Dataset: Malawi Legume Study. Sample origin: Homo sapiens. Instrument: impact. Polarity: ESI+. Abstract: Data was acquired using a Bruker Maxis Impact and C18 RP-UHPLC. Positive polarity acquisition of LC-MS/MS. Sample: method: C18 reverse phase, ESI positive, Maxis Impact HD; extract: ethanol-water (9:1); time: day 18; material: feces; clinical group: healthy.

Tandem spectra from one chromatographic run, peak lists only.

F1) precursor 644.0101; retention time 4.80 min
"80.055","198"
"89.060","157"
"124.085","323"
"133.086","407"
"184.072","110"
"229.143","117"
"341.413","102"
"381.713","107"
"463.228","95"
"602.023","255"
"622.036","102"
"637.923","105"
"640.998","137"
"644.007","1000"

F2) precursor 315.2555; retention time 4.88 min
"95.089","119"
"109.104","121"
"125.097","73"
"149.060","1000"
"180.101","191"
"195.046","86"
"196.001","76"
"229.976","78"
"240.007","129"
"248.904","76"
"262.236","100"
"279.226","189"
"297.245","105"
"303.176","291"

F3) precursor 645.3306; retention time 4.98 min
"180.103","311"
"210.122","311"
"218.082","563"
"258.144","277"
"266.828","303"
"291.169","269"
"301.157","513"
"337.195","319"
"375.060","269"
"422.259","353"
"520.254","361"
"631.007","277"
"642.060","269"
"645.326","1000"

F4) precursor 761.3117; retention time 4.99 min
"184.071","224"
"192.084","103"
"209.110","100"
"257.135","138"
"298.770","97"
"299.096","119"
"299.139","973"
"331.163","100"
"475.171","1000"
"476.178","262"
"477.187","124"
"478.191","114"
"525.253","97"
"629.304","114"

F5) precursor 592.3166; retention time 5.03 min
"124.078","100"
"180.101","779"
"303.170","861"
"304.175","250"
"343.110","99"
"343.165","1000"
"343.219","70"
"344.151","63"
"344.179","76"
"345.176","123"
"464.219","67"
"467.242","104"
"468.260","84"
"589.305","75"

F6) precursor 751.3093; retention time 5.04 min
"184.073","120"
"291.035","63"
"337.093","77"
"400.890","89"
"404.124","112"
"437.149","154"
"437.193","1000"
"438.191","337"
"439.202","94"
"460.215","81"
"481.695","79"
"651.821","61"
"682.908","67"
"691.405","65"

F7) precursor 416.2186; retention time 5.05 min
"111.045","54"
"119.086","1000"
"120.091","142"
"135.082","147"

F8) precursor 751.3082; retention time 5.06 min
"102.066","78"
"184.073","116"
"190.036","69"
"251.077","107"
"437.195","1000"
"438.191","134"
"493.867","83"
"563.338","96"
"622.027","89"
"656.087","80"
"660.020","78"
"683.151","74"
"715.797","80"
"732.312","94"

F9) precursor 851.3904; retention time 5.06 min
"190.087","82"
"214.999","84"
"258.161","95"
"265.006","95"
"355.109","82"
"431.026","77"
"437.194","1000"
"438.195","156"
"439.196","201"
"457.967","84"
"505.216","106"
"533.122","116"
"724.045","84"
"790.426","77"

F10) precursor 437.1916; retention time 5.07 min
"95.085","51"
"163.003","70"
"171.041","53"
"195.019","61"
"265.259","51"
"282.350","55"
"294.999","51"
"351.276","76"
"356.211","53"
"364.990","55"
"392.966","53"
"426.988","61"
"434.717","63"
"437.192","1000"

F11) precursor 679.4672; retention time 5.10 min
"133.085","120"
"135.122","108"
"149.012","105"
"177.115","159"
"180.107","159"
"365.134","99"
"491.433","108"
"528.886","99"
"555.964","108"
"603.008","153"
"612.523","102"
"670.933","99"
"672.477","108"
"679.461","1000"

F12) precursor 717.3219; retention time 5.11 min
"124.080","56"
"133.084","70"
"166.077","65"
"184.076","59"
"187.835","56"
"224.097","70"
"299.102","60"
"299.137","1000"
"300.142","140"
"431.151","79"
"431.185","146"
"476.166","53"
"585.280","107"
"624.985","67"
